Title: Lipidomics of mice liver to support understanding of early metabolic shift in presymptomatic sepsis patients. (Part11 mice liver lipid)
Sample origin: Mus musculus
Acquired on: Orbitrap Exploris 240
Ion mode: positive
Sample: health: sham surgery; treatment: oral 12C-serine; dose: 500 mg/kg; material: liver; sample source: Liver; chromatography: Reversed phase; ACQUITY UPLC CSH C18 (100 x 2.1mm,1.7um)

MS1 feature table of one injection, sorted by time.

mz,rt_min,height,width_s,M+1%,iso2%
766.562,7.51,2.1e6,6,-,-
577.519,7.51,1.5e6,6,-,-
806.063,7.51,9.4e5,3,-,-
819.194,7.52,3.7e6,8,-,-
837.200,7.52,3.2e6,8,-,-
687.219,7.52,2.5e6,6,58,-
878.245,7.52,1.6e6,5,-,-
794.569,7.52,9.1e5,5,-,-
880.590,7.53,2.3e6,6,-,-
792.588,7.53,8.6e5,5,-,-
399.264,7.59,1.3e6,10,-,-
1157.829,7.60,1.9e6,10,-,-
227.451,7.60,1.6e6,10,-,-
227.447,7.60,1.4e6,11,-,-
670.155,7.61,2.9e6,8,-,-
812.040,7.63,1.6e6,9,-,-
398.762,7.64,2.8e6,6,-,-
1159.337,7.64,2.6e6,10,122,-
1190.822,7.64,1.9e6,5,-,-
1156.322,7.65,4.0e6,9,156,-
842.521,7.65,3.4e6,13,50,-
1149.841,7.65,3.1e6,8,-,-
671.152,7.65,2.1e6,10,54,-
833.584,7.65,2.0e6,10,-,-
781.056,7.66,2.7e6,9,-,-
1182.334,7.66,2.1e6,5,127,-
819.283,7.66,1.4e6,7,-,-
811.540,7.67,2.0e6,6,-,-
1191.322,7.67,1.5e6,5,-,-
818.275,7.67,1.5e6,7,-,-
744.259,7.68,1.3e6,6,73,-
781.188,7.68,1.3e6,4,-,-
1161.852,7.68,1.3e6,4,-,-
768.553,7.68,9.4e5,7,-,-
848.543,7.69,2.4e6,7,-,-
878.520,7.69,9.5e5,3,-,-
797.161,7.69,9.2e5,3,-,-
733.559,7.69,7.4e5,12,-,-
804.263,7.71,3.8e6,8,79,69
914.528,7.72,1.1e6,5,-,-
690.509,7.73,2.0e6,8,42,-
1195.836,7.73,1.3e6,5,38,-
826.546,7.73,5.2e5,4,-,-
804.555,7.74,1.2e6,18,68,-
783.069,7.74,9.5e5,6,-,-
1196.338,7.74,7.1e5,5,-,-
1001.269,7.74,5.5e5,5,-,-
794.061,7.75,1.2e6,6,-,-
865.531,7.75,7.6e5,5,60,-
875.559,7.75,7.2e5,4,-,-
791.055,7.75,6.5e5,6,-,-
942.535,7.75,5.8e5,8,-,-
830.565,7.76,1.1e6,15,60,-
1208.342,7.76,6.4e5,8,135,-
868.539,7.78,1.2e6,14,42,-
874.557,7.78,1.0e6,14,-,-
688.216,7.78,8.6e5,10,-,-
968.540,7.78,6.8e5,11,-,-
940.544,7.78,6.8e5,10,-,-
825.546,7.78,5.6e5,12,-,-
411.770,7.79,5.9e5,10,-,-
223.064,7.79,4.2e5,6,-,-
838.050,7.79,3.0e5,3,-,-
728.267,7.80,2.7e6,8,67,50
788.546,7.80,6.7e5,5,-,-
816.592,7.80,5.8e5,7,-,-
804.061,7.80,5.8e5,5,-,-
891.544,7.80,5.5e5,12,-,-
389.397,7.80,3.9e5,10,-,-
807.067,7.81,1.2e6,6,-,-
795.572,7.81,1.2e6,12,83,-
742.280,7.81,5.9e5,8,-,-
864.525,7.81,5.3e5,13,-,-
1498.085,7.81,5.2e5,8,-,-
743.280,7.81,5.1e5,5,-,-
1222.354,7.81,4.2e5,3,-,-
838.196,7.81,3.8e5,7,-,-
782.617,7.81,3.6e5,9,-,-
686.220,7.82,1.7e6,12,66,-
857.673,7.82,5.4e5,10,-,-
789.598,7.82,5.2e5,9,-,-
300.145,7.82,4.7e5,11,-,-
816.553,7.84,1.4e6,7,56,-
824.547,7.84,1.2e6,13,-,-
593.159,7.84,9.4e5,7,45,-
842.566,7.84,8.0e5,8,46,-
912.199,7.84,7.3e5,9,57,-
823.592,7.84,6.8e5,9,-,-
803.555,7.84,6.0e5,9,-,-
846.456,7.84,5.9e5,10,-,-
894.276,7.84,5.1e5,12,-,-
717.588,7.84,4.5e5,9,-,-
857.584,7.84,4.5e5,7,-,-
742.573,7.84,4.3e5,3,-,-
238.099,7.84,2.8e5,9,-,-
852.230,7.85,4.0e6,8,-,-
853.228,7.85,3.5e6,8,76,46
880.261,7.85,1.2e6,9,-,-
782.030,7.85,1.1e6,8,-,-
882.259,7.85,9.5e5,9,54,-
1499.091,7.85,4.2e5,6,-,-
1173.821,7.85,3.2e5,5,-,-
526.432,7.85,3.0e5,8,-,-
778.473,7.86,1.6e6,9,48,-
599.504,7.86,7.9e5,7,-,-
759.999,7.86,7.9e5,7,-,-
908.295,7.86,7.5e5,8,-,-
1151.789,7.86,7.5e5,2,-,-
836.197,7.86,7.3e5,6,46,-
823.546,7.87,3.0e6,12,-,-
909.294,7.87,8.2e5,10,67,-
875.559,7.87,4.5e5,4,-,-
1129.755,7.87,3.7e5,4,-,-
484.385,7.87,2.8e5,7,-,-
813.610,7.88,1.4e6,7,56,-
881.259,7.88,8.8e5,8,-,-
856.583,7.88,6.8e5,10,-,-
746.570,7.88,5.9e5,15,-,-
745.258,7.88,3.7e5,5,-,-
794.568,7.89,8.3e5,16,-,-
824.472,7.89,7.4e5,9,51,-
1152.286,7.89,7.2e5,4,-,-
987.220,7.89,5.1e5,5,-,-
820.535,7.89,3.3e5,5,-,-
872.553,7.89,3.3e5,5,-,-
720.553,7.90,3.9e6,7,40,8
846.599,7.90,8.5e5,8,-,-
819.282,7.92,3.7e5,4,-,-
847.460,7.92,2.8e5,4,-,-
760.202,7.93,1.4e6,16,-,-
224.128,7.93,1.2e6,327,-,-
717.525,7.93,1.0e6,7,-,-
371.240,7.93,7.1e5,7,-,-
763.202,7.93,5.4e5,4,-,-
842.635,7.95,3.9e5,6,-,-
1164.135,7.97,1.1e6,6,-,-
793.593,7.97,1.0e6,9,-,-
761.202,7.97,8.9e5,10,-,-
762.200,7.98,1.1e6,13,-,-
1167.136,7.98,9.4e5,3,-,-
959.298,7.98,8.6e5,8,-,-
792.590,8.00,1.7e6,12,-,-
1222.199,8.00,1.0e6,6,-,-
1220.200,8.00,5.9e5,5,-,-
203.086,8.01,4.0e6,10,-,-
951.282,8.01,3.3e6,10,-,-
965.297,8.01,2.6e6,9,-,-
308.026,8.01,2.3e6,8,-,-
371.101,8.01,2.2e6,8,33,-
225.043,8.01,1.8e6,8,-,-
909.246,8.01,1.8e6,6,62,71
855.247,8.01,1.4e6,6,-,-
231.571,8.01,1.3e6,9,-,-
977.282,8.01,8.5e5,8,-,-
268.978,8.02,3.9e6,9,-,-
925.426,8.02,2.7e6,8,-,-
926.425,8.02,2.6e6,8,-,-
878.282,8.02,2.2e6,12,-,-
925.080,8.02,2.0e6,8,-,-
231.071,8.02,2.0e6,8,-,-
880.281,8.02,1.6e6,5,-,-
357.067,8.02,1.3e6,7,-,-
975.281,8.02,1.1e6,9,-,-
430.089,8.02,8.5e5,7,-,-
285.010,8.03,3.2e6,9,-,-
356.070,8.03,2.2e6,6,-,-
341.018,8.03,1.4e6,5,-,-
1221.203,8.03,9.6e5,6,-,-
266.999,8.03,9.2e5,8,-,-
227.451,8.03,9.0e5,8,-,-
925.114,8.04,2.8e6,8,92,58
938.286,8.04,2.5e6,10,75,74
654.126,8.04,2.0e6,8,-,-
231.321,8.04,1.2e6,10,-,-
231.064,8.04,1.1e6,10,-,-
1166.136,8.04,1.1e6,11,-,-
1165.137,8.04,9.0e5,9,-,-
519.138,8.04,8.1e5,7,-,-
778.537,8.04,7.3e5,8,-,-
520.141,8.04,5.8e5,5,-,-
653.125,8.05,2.8e6,10,-,-
429.089,8.05,2.3e6,7,-,-
834.224,8.05,2.1e6,10,-,-
879.283,8.05,2.0e6,7,-,-
445.120,8.05,1.9e6,8,-,-
950.284,8.05,1.7e6,8,-,-
655.123,8.05,1.5e6,8,-,-
231.820,8.05,1.0e6,7,-,-
941.285,8.05,1.0e6,10,-,-
227.022,8.05,1.0e6,8,-,-
248.059,8.05,9.9e5,9,-,-
281.051,8.05,9.5e5,8,-,-
976.282,8.05,9.4e5,8,-,-
850.489,8.05,9.2e5,12,-,-
231.442,8.05,6.3e5,3,-,-
971.314,8.06,1.7e6,9,-,-
839.627,8.06,1.3e6,11,72,-
283.030,8.06,8.7e5,5,-,-
769.548,8.07,3.0e6,9,-,-
833.225,8.07,2.4e6,6,-,-
